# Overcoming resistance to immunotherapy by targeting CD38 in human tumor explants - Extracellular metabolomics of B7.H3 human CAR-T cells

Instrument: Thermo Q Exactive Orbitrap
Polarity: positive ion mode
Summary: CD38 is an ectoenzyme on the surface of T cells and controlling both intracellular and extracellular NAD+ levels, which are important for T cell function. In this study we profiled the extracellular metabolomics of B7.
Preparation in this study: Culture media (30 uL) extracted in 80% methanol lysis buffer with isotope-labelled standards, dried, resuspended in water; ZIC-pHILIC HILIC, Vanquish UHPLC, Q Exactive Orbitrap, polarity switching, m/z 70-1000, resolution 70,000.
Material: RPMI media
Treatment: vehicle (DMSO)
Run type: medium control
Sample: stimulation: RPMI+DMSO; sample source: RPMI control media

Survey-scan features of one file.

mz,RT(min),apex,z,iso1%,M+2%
128.053,2.11,2.1e6,-,-,-
379.070,2.11,1.7e6,-,-,-
347.082,2.11,1.6e6,-,-,-
617.246,2.11,1.0e6,-,-,-
240.232,2.11,9.4e5,-,-,-
371.240,2.11,5.3e5,-,-,-
193.144,2.13,2.3e6,-,-,-
533.326,2.13,1.3e6,1,49,-
578.339,2.13,5.6e5,-,-,-
245.103,2.13,3.8e5,-,-,-
327.201,2.15,3.2e6,-,-,-
253.143,2.15,2.1e6,-,-,-
135.102,2.15,2.0e6,-,-,-
136.076,2.15,1.4e6,-,-,-
151.050,2.15,1.3e6,-,-,-
280.166,2.15,1.3e6,-,-,-
232.108,2.15,1.1e6,-,-,-
250.155,2.15,1.0e6,-,-,-
293.113,2.15,7.2e5,-,-,-
211.144,2.15,7.1e5,-,-,-
177.102,2.15,5.8e5,-,-,-
321.090,2.16,2.1e6,-,-,-
534.312,2.16,9.6e5,-,-,-
230.092,2.16,8.5e5,-,-,-
315.264,2.16,6.3e5,-,-,-
582.304,2.16,5.5e5,-,-,-
165.113,2.16,5.4e5,-,-,-
260.113,2.16,5.2e5,-,-,-
316.248,2.16,5.1e5,-,-,-
482.159,2.16,4.5e5,-,-,-
230.129,2.16,4.3e5,-,-,-
235.118,2.16,4.1e5,-,-,-
330.096,2.16,3.8e5,-,-,-
98.071,2.18,2.1e6,-,-,-
212.101,2.18,1.6e6,-,-,-
212.165,2.18,1.4e6,-,-,-
620.364,2.18,1.4e6,1,27,21
339.155,2.18,1.2e6,-,-,-
101.071,2.18,1.2e6,-,-,-
122.071,2.18,1.1e6,-,-,-
229.155,2.18,1.1e6,-,-,-
233.124,2.18,1.1e6,-,-,-
110.071,2.18,1.0e6,-,-,-
225.123,2.18,7.6e5,-,-,-
230.175,2.18,7.5e5,-,-,-
248.103,2.18,7.3e5,-,-,-
155.118,2.18,7.2e5,-,-,-
135.081,2.18,6.7e5,-,-,-
510.319,2.18,6.5e5,-,-,-
226.071,2.18,6.1e5,-,-,-
267.159,2.18,5.9e5,-,-,-
625.319,2.18,5.5e5,-,-,-
368.127,2.18,5.3e5,-,-,-
281.175,2.18,4.9e5,-,-,-
373.082,2.18,4.7e5,-,-,-
111.092,2.18,4.7e5,-,-,-
255.106,2.18,4.6e5,-,-,-
266.150,2.18,4.6e5,-,-,-
193.134,2.18,4.5e5,-,-,-
496.304,2.18,4.3e5,-,-,-
303.135,2.18,4.2e5,-,-,-
164.093,2.18,4.1e5,-,-,-
315.133,2.18,4.0e5,-,-,-
123.067,2.18,3.9e5,-,-,-
183.077,2.20,3.4e6,-,-,-
466.201,2.20,2.8e6,1,27,-
446.260,2.20,2.7e6,-,-,-
402.234,2.20,2.7e6,-,-,-
545.207,2.20,2.7e6,1,29,-
170.118,2.20,2.6e6,1,12,-
247.119,2.20,2.2e6,1,13,-
274.107,2.20,2.1e6,-,-,-
151.087,2.20,2.0e6,-,-,-
249.124,2.20,1.8e6,-,-,-
231.113,2.20,1.6e6,-,-,-
490.286,2.20,1.5e6,-,-,-
305.157,2.20,1.4e6,-,-,-
281.095,2.20,1.3e6,-,-,-
288.217,2.20,1.2e6,-,-,-
466.316,2.20,1.2e6,-,-,-
275.139,2.20,1.1e6,-,-,-
231.149,2.20,1.0e6,-,-,-
299.149,2.20,1.0e6,-,-,-
198.113,2.20,8.8e5,-,-,-
222.113,2.20,8.2e5,-,-,-
302.233,2.20,7.8e5,-,-,-
237.160,2.20,7.6e5,-,-,-
220.043,2.20,7.4e5,-,-,-
606.349,2.20,6.3e5,-,-,-
198.149,2.20,6.0e5,-,-,-
235.053,2.20,5.0e5,-,-,-
255.159,2.20,4.8e5,-,-,-
297.101,2.20,4.8e5,-,-,-
307.129,2.20,4.6e5,-,-,-
235.133,2.20,4.4e5,-,-,-
293.095,2.20,4.2e5,-,-,-
152.107,2.20,4.1e5,-,-,-
253.155,2.20,4.0e5,-,-,-
184.170,2.20,4.0e5,-,-,-
279.134,2.20,3.7e5,-,-,-
261.131,2.22,2.3e6,-,-,-
193.097,2.22,1.8e6,-,-,-
174.149,2.22,1.5e6,-,-,-
566.136,2.22,1.4e6,-,-,-
347.104,2.22,1.2e6,-,-,-
279.098,2.22,9.6e5,-,-,-
291.134,2.22,8.5e5,-,-,-
287.233,2.22,8.5e5,-,-,-
262.151,2.22,8.2e5,-,-,-
390.088,2.22,6.8e5,-,-,-
284.133,2.22,6.1e5,-,-,-
294.109,2.22,5.7e5,-,-,-
167.107,2.22,5.3e5,-,-,-
300.217,2.22,4.7e5,-,-,-
221.092,2.22,3.9e5,-,-,-
215.139,2.24,3.5e6,1,13,-
325.103,2.24,1.4e6,-,-,-
476.093,2.24,9.8e5,-,-,-
200.145,2.24,9.6e5,-,-,-
265.130,2.24,9.3e5,-,-,-
274.201,2.24,8.0e5,-,-,-
341.171,2.24,7.3e5,-,-,-
261.122,2.24,5.7e5,-,-,-
271.165,2.24,5.2e5,-,-,-
631.243,2.24,5.1e5,-,-,-
293.149,2.24,4.8e5,-,-,-
310.212,2.24,4.6e5,-,-,-
276.098,2.24,3.8e5,-,-,-
104.107,2.26,2.1e6,-,-,-
358.207,2.26,1.6e6,1,17,-
225.087,2.26,1.4e6,-,-,-
206.045,2.26,6.6e5,-,-,-
153.102,2.26,6.5e5,-,-,-
194.085,2.26,6.1e5,-,-,-
162.076,2.26,6.1e5,-,-,-
180.066,2.26,6.0e5,-,-,-
296.124,2.26,5.8e5,-,-,-
187.144,2.26,4.9e5,-,-,-
274.092,2.28,1.0e6,-,-,-
244.082,2.28,4.2e5,-,-,-
125.107,2.28,4.0e5,-,-,-
215.085,2.30,7.9e5,-,-,-
241.071,2.30,5.5e5,-,-,-
101.071,2.32,2.6e6,-,-,-
137.082,2.32,2.6e6,-,-,-
140.082,2.32,2.1e6,-,-,-
110.071,2.32,1.8e6,-,-,-
97.076,2.32,1.7e6,-,-,-
117.066,2.32,1.5e6,-,-,-
151.098,2.32,1.3e6,-,-,-
154.098,2.32,1.2e6,-,-,-
283.030,2.32,1.2e6,-,-,-
178.097,2.32,1.1e6,-,-,-
170.093,2.32,1.1e6,-,-,-
113.071,2.32,1.0e6,-,-,-
136.087,2.32,1.0e6,-,-,-
234.078,2.32,1.0e6,-,-,-
155.093,2.32,8.1e5,-,-,-
177.112,2.32,8.1e5,-,-,-
167.093,2.32,7.7e5,-,-,-
115.087,2.32,7.5e5,-,-,-
537.152,2.32,7.2e5,-,-,-
85.076,2.32,7.1e5,-,-,-
133.086,2.32,7.1e5,-,-,-
128.107,2.32,5.5e5,-,-,-
269.139,2.32,5.3e5,-,-,-
153.077,2.32,5.3e5,-,-,-
217.105,2.34,3.5e6,-,-,-
132.102,2.34,2.0e6,-,-,-
212.149,2.34,1.6e6,-,-,-
183.113,2.34,1.5e6,-,-,-
169.061,2.34,1.2e6,-,-,-
208.108,2.34,1.2e6,-,-,-
159.092,2.34,1.1e6,-,-,-
270.109,2.34,1.1e6,-,-,-
227.139,2.34,9.5e5,-,-,-
166.050,2.34,8.9e5,-,-,-
139.123,2.34,7.9e5,-,-,-
269.113,2.34,7.9e5,-,-,-
142.061,2.34,7.6e5,-,-,-
200.056,2.34,6.9e5,-,-,-
233.103,2.34,6.5e5,-,-,-
174.113,2.34,5.3e5,-,-,-
179.082,2.34,5.2e5,-,-,-
279.159,2.34,5.1e5,-,-,-
181.097,2.38,1.3e6,-,-,-
156.102,2.38,4.5e5,-,-,-
146.060,2.38,4.4e5,-,-,-
274.129,2.38,4.1e5,-,-,-
167.073,2.38,3.8e5,-,-,-
144.048,2.39,1.1e6,-,-,-
138.079,2.39,7.6e5,-,-,-
214.091,2.41,1.2e6,-,-,-
149.023,2.41,1.0e6,-,-,-
214.108,2.41,7.1e5,-,-,-
133.076,2.41,6.2e5,-,-,-
171.065,2.41,4.9e5,-,-,-
195.077,2.43,3.4e6,1,10,-
267.145,2.43,3.1e6,1,17,-
206.093,2.43,2.2e6,1,12,-
